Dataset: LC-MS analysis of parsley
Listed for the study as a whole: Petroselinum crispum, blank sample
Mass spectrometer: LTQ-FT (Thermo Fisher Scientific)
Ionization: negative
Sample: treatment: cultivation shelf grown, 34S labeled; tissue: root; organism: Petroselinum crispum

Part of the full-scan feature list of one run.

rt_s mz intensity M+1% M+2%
2383 1163.314 2.5e4 63 21
2383 641.209 2.3e4 27 -
2383 715.173 1.9e4 39 -
2383 375.145 1.7e4 33 -
2383 879.294 1.7e4 41 -
2383 617.128 1.3e4 49 -
2385 893.273 7.5e4 43 -
2385 859.325 2.3e4 43 -
2385 543.164 1.9e4 25 37
2385 593.209 1.6e4 - -
2385 710.195 1.5e4 28 -
2385 181.071 1.5e4 - -
2385 853.278 1.3e4 44 -
2388 397.187 5.4e4 22 -
2388 967.238 4.2e4 46 7
2388 553.178 2.2e4 - -
2388 345.045 1.8e4 - -
2390 503.105 1.4e4 - -
2392 559.167 6.2e4 28 -
2392 497.224 5.3e4 16 -
2392 341.088 4.7e4 18 -
2392 385.078 3.3e4 - -
2392 351.130 3.1e4 14 -
2394 587.162 6.2e4 26 -
2394 591.193 6.1e4 27 -
2394 1029.362 1.6e4 66 -
2394 571.167 1.4e4 26 -
2396 811.194 1.3e4 35 -
2398 771.235 4.6e4 34 -
2398 683.240 4.3e4 32 7
2398 567.229 2.6e4 24 -
2400 465.068 2.1e4 29 -
2400 389.124 1.6e4 - -
2403 543.136 4.7e4 26 -
2403 907.252 2.0e4 51 -
2403 1025.351 1.7e4 58 -
2405 389.182 5.4e4 17 -
2405 489.087 3.8e4 23 -
2405 583.203 2.7e4 29 -
2405 597.183 1.7e4 - -
2405 911.356 1.3e4 - -
2407 567.172 4.8e4 28 -
2407 523.204 4.8e4 26 -
2407 1043.342 4.0e4 61 26
2407 501.162 2.6e4 20 -
2407 455.203 2.3e4 19 -
2407 977.379 1.6e4 45 -
2409 545.188 3.7e4 26 -
2409 883.324 3.0e4 52 -
2409 389.124 1.9e4 21 -
2409 584.162 1.5e4 27 -
2413 801.210 3.8e4 44 10
2415 469.135 2.7e4 26 -
2415 629.209 2.0e4 33 -
2418 575.141 5.7e4 25 -
2418 599.162 4.1e4 35 7
2418 781.147 3.9e4 37 8
2418 697.235 3.8e4 35 -
2418 553.156 3.2e4 24 -
2418 345.081 1.3e4 - -
2422 581.188 1.9e4 30 -
2422 625.214 1.4e4 35 -
2425 575.198 2.5e4 25 -
2425 523.057 1.7e4 19 -
2429 683.183 2.4e4 31 -
2429 385.114 2.2e4 - -
2429 600.240 1.8e4 27 -
2431 629.245 2.1e4 34 -
2431 537.161 1.6e4 32 -
2434 543.172 3.5e4 26 -
2436 777.224 4.9e4 36 -
2436 573.219 3.2e4 35 -
2436 547.129 1.4e4 - -
2438 497.224 2.6e4 21 -
2438 593.188 2.3e4 33 -
2438 495.208 2.0e4 - -
2438 367.103 1.6e4 19 -
2441 411.093 4.3e4 20 -
2441 567.230 2.3e4 25 -
2443 811.157 4.9e4 36 9
2443 535.182 2.9e4 34 -
2443 443.129 1.5e4 - -
2445 851.262 6.6e4 38 13
2445 471.208 2.0e4 - -
2445 646.162 1.7e4 28 -
2445 419.192 1.4e4 - -
2445 597.182 1.3e4 - -
2448 695.219 3.2e4 30 -
2448 683.255 3.1e4 30 -
2448 501.162 2.6e4 22 -
2448 781.220 1.2e4 - -
2450 415.161 2.3e4 17 -
2450 509.166 1.5e4 - -
2450 447.151 1.3e4 - -
2452 785.251 1.9e4 43 -
2452 579.208 1.5e4 31 -
2457 361.076 2.2e4 24 -
2457 510.227 1.5e4 - -
2459 341.124 3.1e4 20 -
2459 841.204 1.8e4 39 -
